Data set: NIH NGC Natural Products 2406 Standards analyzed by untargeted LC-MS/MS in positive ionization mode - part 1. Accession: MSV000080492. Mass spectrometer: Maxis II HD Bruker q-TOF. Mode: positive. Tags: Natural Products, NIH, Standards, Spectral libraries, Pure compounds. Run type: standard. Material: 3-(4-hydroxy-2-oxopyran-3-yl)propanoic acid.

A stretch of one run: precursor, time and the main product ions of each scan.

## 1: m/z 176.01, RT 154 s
77.00 (9), 77.99 (6), 78.49 (13), 84.84 (5), 85.95 (6), 86.00 (11), 86.68 (4), 87.49 (51), 87.99 (7), 89.97 (6), 95.01 (100), 95.99 (8), 96.01 (17), 96.50 (76), 104.02 (56), 105.01 (10), 105.51 (6), 108.50 (36), 108.54 (7), 116.00 (22), 116.51 (5), 117.00 (10), 117.50 (40), 118.50 (28), 118.55 (2), 125.01 (41), 125.51 (16), 126.50 (22), 137.00 (8), 146.00 (5), 161.00 (5)

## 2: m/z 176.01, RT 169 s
77.00 (15), 78.01 (8), 78.49 (17), 78.95 (3), 86.00 (29), 87.49 (24), 93.01 (11), 95.01 (55), 96.00 (38), 96.50 (100), 102.51 (5), 102.95 (4), 104.01 (57), 106.51 (11), 108.49 (27), 108.66 (6), 111.14 (7), 116.01 (34), 117.50 (28), 119.37 (6), 125.01 (23), 125.51 (8), 139.00 (5), 139.49 (11), 146.01 (8)

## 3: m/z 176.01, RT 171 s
76.99 (9), 77.99 (5), 78.49 (36), 86.00 (21), 86.99 (8), 87.50 (39), 88.51 (9), 94.97 (6), 95.01 (100), 95.51 (3), 96.00 (7), 96.50 (27), 98.50 (7), 99.49 (8), 99.62 (2), 104.02 (50), 104.51 (8), 105.62 (3), 107.00 (19), 108.02 (9), 108.49 (27), 108.68 (6), 112.00 (4), 116.01 (20), 117.50 (59), 118.00 (6), 118.95 (4), 125.01 (12), 126.87 (3), 127.51 (6), 130.06 (6), 138.49 (3), 146.51 (5)

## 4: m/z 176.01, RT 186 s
74.01 (13), 77.00 (8), 78.42 (5), 78.49 (9), 78.99 (7), 86.01 (20), 86.99 (8), 87.50 (75), 87.52 (9), 88.92 (8), 95.01 (100), 96.01 (30), 96.50 (42), 97.51 (8), 98.00 (12), 99.49 (14), 104.01 (58), 105.51 (21), 106.52 (9), 107.00 (22), 108.01 (5), 108.50 (36), 109.02 (6), 116.01 (26), 117.50 (32), 125.00 (7), 137.00 (6), 143.99 (11), 148.25 (8)

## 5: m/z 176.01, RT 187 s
77.00 (20), 78.50 (24), 86.00 (26), 87.00 (27), 87.48 (13), 87.50 (31), 89.10 (7), 95.01 (83), 96.50 (100), 98.00 (8), 99.00 (6), 99.49 (6), 100.00 (10), 104.01 (50), 104.51 (8), 105.01 (4), 108.49 (28), 115.71 (3), 116.01 (46), 117.01 (7), 117.49 (17), 117.67 (8), 118.01 (6), 118.02 (10), 119.00 (12), 125.01 (7), 126.50 (7), 137.00 (7), 146.00 (8)

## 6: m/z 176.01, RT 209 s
77.00 (7), 78.50 (10), 86.00 (39), 86.98 (5), 87.05 (5), 87.50 (47), 90.49 (12), 95.01 (100), 95.10 (5), 96.50 (30), 97.50 (4), 97.99 (4), 102.70 (3), 104.01 (22), 104.52 (8), 104.54 (3), 104.93 (2), 106.52 (4), 108.49 (28), 109.00 (5), 109.99 (5), 116.01 (13), 116.92 (4), 117.00 (7), 117.50 (69), 117.57 (4), 117.62 (4), 117.69 (4), 117.73 (4), 125.01 (14), 137.00 (8), 138.49 (5), 146.01 (11)

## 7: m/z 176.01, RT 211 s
77.00 (26), 77.99 (6), 78.49 (8), 86.00 (51), 87.50 (66), 88.50 (7), 95.01 (100), 96.50 (48), 99.49 (7), 102.96 (10), 104.01 (32), 108.49 (39), 108.59 (10), 110.51 (8), 116.00 (23), 117.50 (50), 117.75 (3), 118.50 (7), 118.94 (5), 136.94 (5), 146.01 (11)

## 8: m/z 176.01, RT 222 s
78.49 (17), 86.00 (42), 86.99 (13), 87.50 (24), 95.01 (100), 95.51 (5), 96.50 (28), 99.49 (6), 104.01 (34), 104.51 (4), 108.49 (22), 109.16 (4), 116.01 (22), 117.50 (15), 126.50 (5), 146.01 (14)

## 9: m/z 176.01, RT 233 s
71.00 (13), 78.49 (21), 86.01 (18), 86.99 (27), 87.50 (55), 88.50 (12), 95.01 (100), 96.50 (43), 104.01 (92), 108.33 (18), 108.49 (70), 108.62 (24), 114.62 (4), 116.01 (23), 117.49 (23), 118.00 (12), 125.01 (31)

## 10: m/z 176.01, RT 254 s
78.49 (8), 86.01 (29), 87.50 (60), 95.01 (100), 95.09 (5), 96.00 (41), 96.50 (25), 97.01 (14), 104.01 (27), 107.00 (12), 108.50 (33), 116.01 (30), 117.50 (13), 154.96 (9)

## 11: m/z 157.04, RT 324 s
79.02 (100), 80.03 (11), 81.02 (5)

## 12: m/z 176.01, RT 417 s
78.49 (17), 78.95 (10), 86.00 (40), 86.98 (9), 87.50 (100), 88.00 (8), 94.87 (9), 95.01 (90), 95.50 (8), 95.97 (7), 96.00 (27), 96.46 (9), 96.50 (33), 96.72 (4), 97.50 (3), 97.59 (4), 99.65 (4), 100.98 (9), 103.99 (11), 104.01 (32), 108.49 (34), 109.98 (7), 116.01 (74), 116.99 (9), 117.50 (26), 120.96 (8), 125.01 (8), 134.98 (10), 171.00 (15)

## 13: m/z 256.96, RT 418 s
79.02 (10), 80.02 (7), 90.95 (6), 108.96 (4), 120.94 (17), 123.01 (11), 134.96 (100), 135.95 (11), 138.95 (15), 150.95 (5), 152.97 (56), 162.06 (4), 168.96 (19), 178.96 (6), 179.02 (7), 196.95 (25)

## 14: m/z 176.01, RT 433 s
75.92 (16), 86.01 (61), 86.04 (5), 87.00 (25), 87.50 (63), 88.50 (27), 95.01 (100), 95.51 (21), 96.00 (11), 96.50 (63), 104.01 (20), 106.52 (11), 108.49 (30), 116.00 (37), 117.50 (49), 117.96 (8), 125.01 (10), 129.49 (11), 138.50 (11), 172.98 (5)

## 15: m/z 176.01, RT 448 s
77.00 (9), 78.49 (7), 86.00 (28), 86.98 (8), 87.48 (16), 87.49 (25), 95.01 (100), 96.00 (3), 96.50 (53), 99.49 (8), 104.00 (6), 104.02 (12), 107.51 (7), 108.50 (22), 114.68 (3), 116.01 (28), 117.50 (21), 146.01 (12), 146.51 (8)

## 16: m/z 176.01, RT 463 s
78.49 (24), 86.00 (63), 87.01 (14), 87.50 (30), 89.26 (10), 95.01 (100), 95.51 (13), 95.99 (9), 96.01 (13), 96.50 (66), 97.50 (13), 99.49 (25), 104.01 (73), 108.49 (43), 109.99 (7), 116.01 (39), 117.50 (59), 125.01 (25), 156.98 (8)

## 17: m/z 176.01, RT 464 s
69.98 (6), 77.00 (3), 77.49 (4), 78.49 (22), 86.00 (9), 86.99 (7), 87.50 (74), 88.02 (3), 88.50 (15), 90.48 (7), 94.98 (6), 95.01 (100), 95.19 (3), 95.51 (6), 96.50 (84), 100.50 (6), 100.92 (3), 104.01 (72), 104.14 (4), 107.00 (4), 108.01 (13), 108.49 (21), 109.49 (7), 109.99 (6), 116.00 (15), 117.50 (11), 118.49 (6), 125.01 (6), 126.50 (7), 146.01 (16), 156.98 (4)

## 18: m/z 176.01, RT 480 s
77.99 (8), 78.49 (24), 78.62 (9), 78.87 (10), 82.12 (3), 86.00 (85), 87.50 (72), 95.01 (100), 95.08 (4), 95.87 (10), 95.93 (6), 96.00 (15), 96.11 (6), 96.18 (4), 96.50 (50), 96.71 (6), 97.51 (8), 98.50 (10), 99.99 (7), 104.01 (42), 105.01 (9), 108.01 (12), 108.49 (18), 116.01 (29), 116.53 (5), 117.38 (7), 117.50 (14), 117.81 (6), 118.00 (12), 118.49 (10), 118.98 (10), 125.01 (38), 146.00 (9), 147.00 (7), 168.99 (5)

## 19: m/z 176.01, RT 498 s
76.46 (17), 78.49 (9), 86.00 (20), 87.50 (37), 95.01 (100), 96.00 (14), 96.50 (87), 99.19 (7), 104.02 (12), 104.51 (8), 107.00 (7), 108.49 (13), 109.49 (11), 116.01 (38), 117.50 (37), 118.50 (5), 127.50 (7), 137.01 (13), 138.49 (5)
